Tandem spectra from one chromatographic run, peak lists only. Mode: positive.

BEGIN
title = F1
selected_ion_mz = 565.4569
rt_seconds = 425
ProductMz	norm. int.
102.067	104
124.086	82
133.087	351
177.109	75
198.115	102
285.276	87
298.172	75
325.204	75
327.763	117
349.777	119
371.780	104
377.212	102
394.287	72
473.304	77
548.382	99
556.896	999
557.402	663
557.900	236
558.398	114
559.379	172
559.878	166
560.376	87
562.841	97
563.345	117
END

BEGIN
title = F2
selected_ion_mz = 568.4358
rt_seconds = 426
ProductMz	norm. int.
111.116	67
133.085	133
177.115	102
221.137	45
239.132	45
265.164	73
328.261	102
329.310	62
333.194	99
377.214	56
378.213	59
383.292	47
459.290	55
465.262	45
487.371	53
515.356	52
556.900	292
557.401	394
557.904	127
558.396	73
559.373	277
559.884	168
560.382	47
565.411	784
565.914	999
566.412	587
566.914	186
END

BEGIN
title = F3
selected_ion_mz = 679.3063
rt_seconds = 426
ProductMz	norm. int.
95.052	27
95.085	23
108.085	28
124.082	22
161.056	25
162.120	23
163.073	26
164.080	25
212.134	23
235.798	23
256.162	26
311.294	29
312.302	23
337.103	576
338.107	73
339.109	23
340.070	24
365.137	999
366.141	306
367.148	51
459.740	27
487.349	23
545.366	23
557.405	95
558.419	24
660.453	28
677.346	117
677.473	49
END

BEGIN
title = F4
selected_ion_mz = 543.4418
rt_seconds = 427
ProductMz	norm. int.
117.092	50
131.076	49
133.087	396
134.086	47
177.111	119
178.115	49
197.228	54
221.137	96
305.745	46
329.299	55
371.796	73
377.214	50
394.297	51
436.773	55
509.381	50
525.379	51
527.348	47
534.884	999
535.386	616
535.889	245
536.394	76
537.364	275
537.869	219
538.366	58
540.437	52
END

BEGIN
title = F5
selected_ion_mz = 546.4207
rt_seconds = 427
ProductMz	norm. int.
102.066	60
124.080	77
133.086	147
177.113	91
221.138	56
232.133	76
285.278	51
307.262	77
329.296	50
333.191	56
334.192	51
337.102	73
374.264	51
429.271	52
513.382	48
534.883	382
535.388	275
535.887	241
536.384	68
537.361	219
537.864	189
538.361	82
543.396	861
543.800	48
543.899	999
544.406	412
544.904	163
END

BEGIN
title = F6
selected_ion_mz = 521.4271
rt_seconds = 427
ProductMz	norm. int.
102.067	59
113.059	49
133.085	185
134.086	59
145.097	41
177.115	55
243.153	45
283.177	44
285.273	56
295.686	75
317.707	63
327.764	56
329.305	49
349.772	59
374.269	44
377.217	77
391.194	59
415.259	45
417.235	85
512.871	999
513.369	462
513.875	172
514.376	73
515.349	334
515.741	41
515.851	137
516.372	83
END

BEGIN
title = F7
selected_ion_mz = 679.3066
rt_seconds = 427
ProductMz	norm. int.
121.101	28
142.941	40
166.090	28
188.112	29
229.072	28
231.087	30
295.244	30
309.193	32
311.289	40
337.104	627
338.109	109
339.114	41
351.307	28
365.137	999
365.214	47
366.139	211
367.136	73
436.779	32
440.727	32
513.070	29
514.370	40
523.822	28
557.395	33
558.404	41
582.240	28
664.442	39
677.351	254
677.439	45
END

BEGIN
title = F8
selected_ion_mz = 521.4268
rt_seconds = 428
ProductMz	norm. int.
124.081	42
133.086	253
141.163	35
177.110	53
178.114	35
210.113	34
232.127	63
241.253	47
254.144	39
283.174	35
289.159	37
320.179	36
327.764	39
330.245	38
371.786	33
372.305	35
377.217	35
394.312	38
406.746	52
414.757	56
472.332	48
512.872	999
513.373	568
513.874	177
514.378	48
515.351	421
515.848	151
516.348	99
END

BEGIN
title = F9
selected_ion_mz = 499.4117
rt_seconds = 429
ProductMz	norm. int.
102.067	92
111.115	37
133.087	155
144.077	50
177.110	83
199.124	36
254.146	31
265.166	32
305.746	33
317.702	35
330.734	35
384.231	62
384.734	56
392.746	61
393.250	71
395.231	54
469.340	30
479.807	30
482.345	70
490.861	999
491.359	690
491.863	172
492.361	58
493.336	368
493.837	293
494.342	64
496.424	31
497.357	36
END

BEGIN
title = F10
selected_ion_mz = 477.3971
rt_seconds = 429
ProductMz	norm. int.
102.065	49
133.086	102
134.088	41
144.076	48
177.115	67
199.130	43
221.140	77
243.150	52
252.164	42
285.278	56
298.169	55
329.313	61
362.219	65
362.727	43
370.733	90
371.236	77
373.212	125
377.212	56
421.241	47
427.304	45
441.318	48
460.333	101
468.847	999
469.347	652
469.848	174
471.323	599
471.822	223
472.323	70
END

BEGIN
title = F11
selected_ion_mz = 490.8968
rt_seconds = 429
ProductMz	norm. int.
133.087	999
177.112	438
210.121	326
216.184	326
245.143	314
263.236	292
274.180	292
276.152	292
285.279	595
286.274	326
295.695	415
296.212	337
297.229	292
303.223	303
307.261	382
307.290	314
320.196	303
374.787	326
384.235	584
384.736	393
392.754	438
393.250	483
453.368	371
474.355	438
480.319	449
482.346	573
488.293	494
489.316	528
END

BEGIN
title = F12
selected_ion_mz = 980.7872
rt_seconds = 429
ProductMz	norm. int.
109.101	718
141.096	718
177.161	749
179.112	780
185.113	624
209.125	687
224.927	655
242.256	624
273.147	687
316.016	749
330.882	718
388.164	812
411.313	687
524.349	687
628.184	655
670.220	937
691.322	999
701.321	718
702.333	718
722.316	687
843.447	655
875.056	655
879.623	812
883.587	812
884.657	687
960.865	655
963.702	843
964.708	687
END

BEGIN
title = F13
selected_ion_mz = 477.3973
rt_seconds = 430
ProductMz	norm. int.
102.068	53
133.085	167
177.113	61
221.136	76
230.154	28
232.132	32
240.111	32
241.253	45
276.156	33
283.172	27
295.686	33
352.251	30
362.219	68
370.735	94
373.214	97
375.199	28
427.301	28
429.270	34
435.214	27
449.307	28
461.344	31
468.845	999
469.348	518
469.846	254
470.345	46
471.323	414
471.826	186
472.324	49
END

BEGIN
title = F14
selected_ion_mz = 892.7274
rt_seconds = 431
ProductMz	norm. int.
111.120	92
133.085	288
161.116	150
165.100	100
177.112	334
178.117	127
239.142	108
265.160	96
285.276	373
309.192	119
329.309	138
337.109	96
353.232	158
417.353	146
457.283	108
549.450	92
573.345	138
615.739	92
663.299	92
679.411	242
730.788	96
735.439	92
783.068	96
795.559	111
849.433	92
875.629	999
876.637	630
877.633	238
END

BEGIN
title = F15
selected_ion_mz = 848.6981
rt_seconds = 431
ProductMz	norm. int.
103.038	73
113.132	70
117.089	115
133.086	200
134.089	70
161.121	169
177.112	321
197.217	76
221.142	118
265.166	132
266.177	76
285.277	219
286.282	135
309.195	121
329.305	127
353.221	141
359.956	76
365.129	82
367.197	70
397.239	90
399.233	79
441.267	149
635.385	76
700.526	79
831.605	999
832.611	551
833.610	121
846.519	93
END

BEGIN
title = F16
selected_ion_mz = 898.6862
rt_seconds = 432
ProductMz	norm. int.
107.044	236
125.091	224
177.120	269
195.143	247
207.100	224
211.136	224
217.047	258
251.121	224
255.138	247
309.189	224
338.104	224
368.238	303
383.167	281
448.272	236
507.393	247
514.652	281
523.958	269
544.262	269
562.303	247
660.808	247
695.919	303
705.878	269
707.030	247
721.391	281
759.349	247
894.671	999
895.685	584
896.667	427
END

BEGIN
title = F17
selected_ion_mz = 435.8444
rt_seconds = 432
ProductMz	norm. int.
124.080	104
133.084	179
177.111	69
188.104	94
199.124	130
210.120	90
221.141	96
232.133	106
254.141	83
276.158	104
277.093	71
318.692	87
326.709	90
329.186	266
329.307	88
329.687	92
350.275	92
399.325	122
416.305	155
416.798	94
417.330	114
424.820	399
425.319	299
425.820	163
427.296	999
427.800	793
428.303	142
428.795	92
END

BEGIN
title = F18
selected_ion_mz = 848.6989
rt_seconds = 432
ProductMz	norm. int.
117.091	89
133.085	363
163.073	96
177.113	151
221.141	79
241.254	89
265.162	147
285.279	234
309.195	83
329.305	236
353.217	138
365.133	77
373.342	77
417.355	74
435.264	87
831.602	999
832.604	372
833.610	285
844.347	81
END

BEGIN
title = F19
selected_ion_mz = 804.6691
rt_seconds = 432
ProductMz	norm. int.
117.089	120
131.076	120
133.086	338
161.113	70
177.112	185
219.173	70
222.143	96
241.253	75
265.164	104
266.167	70
285.277	187
286.275	78
309.194	83
329.305	166
354.216	73
365.131	75
372.236	81
405.224	75
489.347	96
547.335	75
567.438	86
591.371	234
637.236	75
655.508	73
743.543	166
787.575	999
788.581	390
789.583	174
END

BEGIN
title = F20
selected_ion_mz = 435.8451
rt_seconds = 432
ProductMz	norm. int.
141.167	94
146.099	85
188.104	85
191.178	141
196.020	91
210.115	91
214.024	124
221.137	115
232.126	115
251.075	103
285.277	109
304.276	82
308.142	150
318.199	127
327.212	109
329.186	327
329.685	171
330.239	118
424.817	304
425.321	348
425.830	192
427.296	999
427.798	410
428.294	183
428.796	118
433.330	215
433.831	136
434.323	106
END

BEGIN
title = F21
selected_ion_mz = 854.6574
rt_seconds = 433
ProductMz	norm. int.
136.961	175
142.078	183
161.056	183
167.081	175
187.112	175
204.092	167
215.051	167
233.068	208
233.177	192
255.084	183
275.205	183
307.269	275
310.137	167
348.210	167
423.236	175
425.300	167
453.456	167
461.250	225
582.164	167
771.974	175
827.396	167
833.595	233
850.390	217
850.635	999
851.638	775
852.562	200
852.653	208
853.105	192
END

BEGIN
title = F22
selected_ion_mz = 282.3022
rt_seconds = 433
ProductMz	norm. int.
97.102	99
100.075	162
109.100	259
111.080	124
111.116	213
114.092	144
121.100	160
123.118	116
125.095	83
125.133	89
128.107	93
135.116	156
139.112	84
142.123	90
149.132	212
151.152	86
163.149	132
167.144	102
170.153	87
177.166	110
184.167	96
195.172	83
205.197	102
240.231	90
247.243	999
248.246	156
265.253	533
266.256	141
END

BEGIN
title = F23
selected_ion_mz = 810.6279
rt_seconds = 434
ProductMz	norm. int.
134.089	198
155.074	206
165.049	175
177.119	214
196.788	175
197.134	183
221.150	198
283.171	183
283.264	191
290.176	206
307.268	168
326.273	168
337.105	519
347.261	183
353.250	183
406.304	229
427.205	183
436.281	168
583.340	183
590.333	191
627.363	175
775.498	221
789.592	229
806.616	999
807.349	191
807.609	625
808.574	290
808.619	259
END

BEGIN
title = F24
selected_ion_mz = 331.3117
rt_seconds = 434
ProductMz	norm. int.
75.020	54
97.968	48
105.033	304
106.034	48
107.069	48
113.129	42
118.915	44
123.078	54
135.118	46
137.134	57
149.059	999
150.063	132
151.070	50
154.155	42
165.167	42
196.209	52
222.230	42
227.166	61
239.238	161
240.277	46
257.256	44
259.120	63
275.266	46
293.031	54
293.172	73
295.155	44
313.275	367
314.274	117
END

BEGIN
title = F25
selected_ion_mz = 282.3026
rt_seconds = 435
ProductMz	norm. int.
97.101	117
107.088	179
109.100	93
111.116	216
114.092	131
121.102	119
123.117	117
125.097	101
128.107	224
135.117	314
137.131	113
142.122	159
153.125	169
156.140	155
163.150	264
170.154	173
177.161	163
181.162	183
184.172	91
195.179	91
209.191	89
212.203	137
226.216	145
243.230	101
247.242	907
248.247	214
265.252	999
266.255	201
END

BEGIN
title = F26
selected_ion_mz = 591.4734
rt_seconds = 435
ProductMz	norm. int.
105.070	20
107.049	30
109.102	14
119.049	14
123.116	14
125.100	14
131.087	14
133.102	18
145.044	20
159.118	22
165.067	14
172.018	14
175.109	22
175.147	18
177.169	18
197.130	19
225.175	21
253.190	19
271.205	16
338.312	14
411.362	999
412.366	285
413.370	62
414.363	17
429.375	130
430.374	27
431.380	28
589.426	18
END

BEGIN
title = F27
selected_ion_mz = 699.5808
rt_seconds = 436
ProductMz	norm. int.
105.033	238
117.093	274
131.069	184
133.087	999
139.148	190
163.076	446
171.104	256
177.111	845
197.229	238
221.139	339
241.252	458
265.161	297
269.250	351
275.149	178
285.279	369
309.187	380
327.211	274
329.305	493
330.311	202
343.155	196
353.216	256
365.129	232
417.359	226
459.275	178
503.305	291
504.315	184
655.498	458
683.529	244
END

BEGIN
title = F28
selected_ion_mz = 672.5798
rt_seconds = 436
ProductMz	norm. int.
111.116	26
133.087	89
163.077	56
177.110	187
195.041	31
195.132	26
197.226	30
221.138	127
222.143	42
265.164	91
285.277	130
286.284	33
287.291	27
309.193	29
329.302	141
330.308	40
343.151	27
353.211	36
365.151	25
379.711	30
430.334	27
459.281	105
611.464	32
655.500	999
656.503	466
657.505	103
660.123	40
670.436	27
END

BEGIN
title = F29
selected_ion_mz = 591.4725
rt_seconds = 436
ProductMz	norm. int.
107.048	61
119.047	47
131.085	49
145.999	47
151.146	47
157.102	65
159.119	92
162.102	47
199.104	47
272.806	49
288.151	47
298.162	55
309.203	51
337.097	55
347.231	47
363.125	49
365.141	59
388.039	47
411.362	999
412.366	389
412.786	53
413.371	139
429.375	158
430.377	125
432.250	47
436.252	47
527.838	53
589.391	61
END

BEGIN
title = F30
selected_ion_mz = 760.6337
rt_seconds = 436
ProductMz	norm. int.
108.083	244
118.094	244
123.087	244
133.081	511
133.108	314
137.061	244
141.158	267
159.104	325
186.998	256
201.158	256
206.162	267
225.001	244
233.174	256
267.066	244
283.154	314
337.107	290
353.222	267
365.130	290
375.334	279
402.298	244
404.966	244
441.132	256
444.088	337
449.300	256
519.077	325
743.553	999
754.519	395
757.461	256
END

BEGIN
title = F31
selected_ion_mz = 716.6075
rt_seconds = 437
ProductMz	norm. int.
117.087	87
133.087	406
171.104	83
177.112	138
180.998	80
187.101	80
197.230	116
207.157	83
219.119	80
221.137	134
233.189	87
265.165	101
285.278	177
293.191	152
329.305	192
346.683	83
353.215	134
365.133	109
421.994	83
428.904	94
436.360	87
459.280	83
503.311	105
586.841	83
699.527	999
700.525	496
701.532	192
710.301	127
END

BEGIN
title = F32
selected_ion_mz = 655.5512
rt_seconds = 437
ProductMz	norm. int.
111.118	138
117.089	151
131.073	138
133.085	999
139.148	201
177.113	709
221.138	327
223.164	252
239.155	155
241.255	147
265.160	365
269.249	449
270.249	193
283.175	122
285.277	549
286.282	151
309.194	361
310.190	138
329.306	445
330.312	172
337.107	440
338.106	201
339.112	155
353.220	130
373.331	155
415.257	172
459.283	319
567.448	126
END

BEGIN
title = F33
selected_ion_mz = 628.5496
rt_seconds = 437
ProductMz	norm. int.
133.086	187
134.087	45
161.114	28
177.114	140
197.226	78
205.113	28
205.139	38
221.137	49
223.154	32
241.107	29
241.252	49
265.164	100
285.278	209
286.281	30
309.188	47
329.304	186
330.309	50
353.218	63
397.243	37
415.253	244
416.258	55
567.447	43
594.473	29
597.485	33
611.471	999
612.476	388
613.481	101
625.397	30
END

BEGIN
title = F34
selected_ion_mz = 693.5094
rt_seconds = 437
ProductMz	norm. int.
93.072	555
135.113	638
137.094	583
149.092	555
151.075	610
165.087	666
189.051	610
221.135	722
227.130	999
233.092	860
249.078	694
275.149	583
337.202	610
351.296	638
381.115	583
381.219	583
428.690	666
450.300	694
548.351	666
602.374	610
649.415	638
673.591	610
674.649	583
675.351	610
678.485	666
679.372	583
679.621	583
685.433	610
END

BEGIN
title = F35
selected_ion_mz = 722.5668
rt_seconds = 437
ProductMz	norm. int.
101.060	492
174.139	343
177.111	313
203.184	373
214.152	418
258.184	343
290.189	432
318.693	462
343.245	328
359.150	313
367.220	313
375.754	328
377.266	418
381.107	999
381.274	313
398.265	373
399.114	373
405.219	328
434.145	343
490.272	343
537.308	313
582.889	373
595.426	358
674.277	328
705.419	492
717.669	358
718.547	492
719.574	418
END

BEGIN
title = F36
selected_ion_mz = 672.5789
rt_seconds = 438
ProductMz	norm. int.
105.028	46
133.085	147
135.096	40
141.164	43
153.091	40
163.073	151
177.115	146
179.130	40
197.225	77
221.143	62
241.252	59
265.166	38
267.188	54
285.279	112
295.682	43
309.191	144
329.308	163
353.222	85
354.220	53
365.131	58
397.247	53
459.279	46
539.228	40
567.448	50
611.477	53
655.498	999
656.503	383
657.498	83
END

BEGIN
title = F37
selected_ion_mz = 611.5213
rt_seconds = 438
ProductMz	norm. int.
112.120	137
117.089	227
127.146	161
133.086	999
161.122	218
177.113	976
197.225	223
221.138	644
241.251	346
265.163	322
266.172	189
269.247	388
283.176	270
285.278	891
286.285	346
309.190	208
327.205	185
329.303	455
330.306	232
337.102	213
353.216	185
371.231	298
397.237	275
415.255	464
416.258	260
431.388	133
523.412	232
567.448	270
END

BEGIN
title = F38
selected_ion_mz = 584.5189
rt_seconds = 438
ProductMz	norm. int.
117.093	36
133.087	102
156.084	29
175.094	37
177.111	130
178.117	62
197.227	49
221.134	86
222.143	44
239.149	42
241.254	35
242.250	37
265.166	43
283.173	51
285.279	170
286.279	37
309.186	29
327.199	57
329.307	72
330.306	43
353.216	42
371.227	243
372.233	63
523.418	30
567.447	999
568.449	495
569.456	53
581.362	64
END

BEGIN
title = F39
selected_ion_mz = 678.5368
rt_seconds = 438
ProductMz	norm. int.
128.991	27
133.085	30
163.078	35
177.071	23
178.113	20
186.990	21
219.121	21
231.169	23
261.109	20
283.258	21
287.176	28
292.120	20
337.016	21
337.106	614
338.103	127
339.119	24
361.267	20
365.048	20
365.137	999
365.238	24
366.139	234
367.145	49
368.151	27
371.259	23
457.173	24
643.359	21
675.346	24
676.422	24
END

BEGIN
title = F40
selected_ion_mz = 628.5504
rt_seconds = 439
ProductMz	norm. int.
133.086	153
175.097	41
177.114	228
197.226	39
221.137	147
241.249	58
265.163	94
266.172	27
283.175	72
285.278	99
286.283	44
309.187	61
327.202	34
329.304	170
330.308	62
371.231	41
391.349	40
397.236	44
415.252	133
416.261	29
435.364	31
436.375	34
524.429	33
567.437	101
609.457	31
611.473	999
612.475	363
613.476	159
END

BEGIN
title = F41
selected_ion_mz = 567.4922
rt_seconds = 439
ProductMz	norm. int.
117.090	170
133.086	999
134.090	111
161.116	157
162.125	134
177.112	880
221.136	387
241.252	253
242.256	124
265.163	198
269.252	327
283.178	272
284.182	161
285.276	525
286.279	180
309.192	157
327.203	295
329.307	442
330.314	193
353.209	161
371.225	704
372.230	170
383.299	138
392.753	124
428.727	120
523.067	124
523.417	157
551.417	189
END

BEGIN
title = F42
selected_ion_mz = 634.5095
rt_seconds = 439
ProductMz	norm. int.
105.996	333
121.099	238
143.090	262
229.145	297
247.082	297
253.044	238
283.264	999
312.298	262
323.146	238
353.218	238
381.352	238
396.204	297
415.335	262
418.131	238
422.260	285
431.374	238
452.809	262
461.297	273
461.750	345
506.092	238
544.262	309
590.353	238
615.375	250
621.456	238
631.423	594
631.499	333
632.445	416
632.518	250
END

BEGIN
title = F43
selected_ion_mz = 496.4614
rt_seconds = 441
ProductMz	norm. int.
127.149	10
133.085	107
134.090	18
177.111	86
197.226	20
221.139	32
239.150	20
241.253	21
265.165	11
283.175	262
284.177	18
285.279	88
286.283	19
329.304	66
391.342	18
435.370	40
479.395	999
480.397	271
481.399	52
END

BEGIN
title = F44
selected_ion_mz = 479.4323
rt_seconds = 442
ProductMz	norm. int.
89.063	58
111.116	127
113.130	64
125.134	66
133.086	999
135.086	61
141.166	117
177.111	399
195.126	145
195.207	112
197.226	140
198.227	79
221.140	178
239.154	66
241.251	119
265.161	84
283.174	633
284.187	109
285.278	353
286.284	94
329.299	206
330.305	74
389.168	69
391.331	97
435.372	137
446.355	64
471.318	61
477.354	84
END

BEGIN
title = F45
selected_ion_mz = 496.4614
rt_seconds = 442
ProductMz	norm. int.
117.090	17
133.087	162
177.113	93
178.115	12
195.124	15
197.225	12
221.138	40
239.149	16
241.251	32
265.162	16
283.175	214
284.177	25
285.279	85
286.283	18
329.305	64
391.342	15
435.369	24
479.394	999
480.397	253
481.398	48
END

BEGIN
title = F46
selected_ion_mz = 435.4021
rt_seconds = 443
ProductMz	norm. int.
93.066	75
113.061	72
127.148	114
133.086	579
139.151	143
151.098	185
155.184	104
166.006	81
177.112	394
195.122	169
197.226	172
199.121	81
199.229	75
217.159	75
221.137	111
236.143	78
239.150	999
240.148	111
241.262	133
246.814	85
285.278	364
323.174	85
329.299	78
347.321	107
352.900	75
391.333	98
433.114	94
433.323	78
END

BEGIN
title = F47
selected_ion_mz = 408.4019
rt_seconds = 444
ProductMz	norm. int.
107.070	29
111.115	12
113.133	12
127.147	15
132.876	11
133.087	113
134.089	30
151.095	31
177.113	83
195.123	347
196.126	34
197.227	35
241.249	10
285.278	54
303.289	13
347.314	28
391.341	999
392.344	191
393.346	39
END

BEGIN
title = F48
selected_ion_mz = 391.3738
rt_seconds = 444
ProductMz	norm. int.
90.058	59
107.069	54
111.116	59
117.092	74
125.125	52
127.146	87
133.086	609
134.140	50
141.166	107
152.098	52
157.029	59
157.069	50
177.113	340
178.118	87
195.124	999
196.127	107
197.126	83
197.229	91
199.006	50
218.056	57
282.178	50
285.276	150
286.280	76
325.196	48
335.164	57
354.283	50
368.127	48
388.407	52
END

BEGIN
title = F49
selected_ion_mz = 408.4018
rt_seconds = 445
ProductMz	norm. int.
99.119	15
107.071	24
127.149	29
133.087	146
134.091	13
135.090	12
151.096	48
152.100	13
177.112	113
195.123	407
195.785	13
196.127	36
197.225	24
198.231	12
203.176	11
241.255	28
242.255	20
251.052	19
285.278	77
327.168	14
329.305	30
330.324	11
347.315	28
365.130	14
391.342	999
392.347	249
393.351	60
394.355	14
END

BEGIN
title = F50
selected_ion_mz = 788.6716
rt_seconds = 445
ProductMz	norm. int.
117.092	488
173.153	711
174.155	666
175.131	533
191.167	511
231.196	999
233.172	577
235.209	533
246.174	533
254.202	555
289.239	844
301.111	622
301.183	599
303.297	511
307.207	488
313.135	533
347.284	466
349.264	511
363.204	622
426.286	755
523.398	511
552.886	577
571.311	466
771.572	555
772.599	644
772.704	599
786.542	622
787.062	577
END

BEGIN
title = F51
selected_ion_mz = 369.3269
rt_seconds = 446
ProductMz	norm. int.
97.100	270
105.070	365
151.102	256
185.094	256
241.156	256
325.198	284
326.273	311
366.139	270
367.138	999
367.186	230
367.266	270
367.333	473
END

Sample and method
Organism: Homo sapiens
MS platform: maXis
Material: skin swab
Title: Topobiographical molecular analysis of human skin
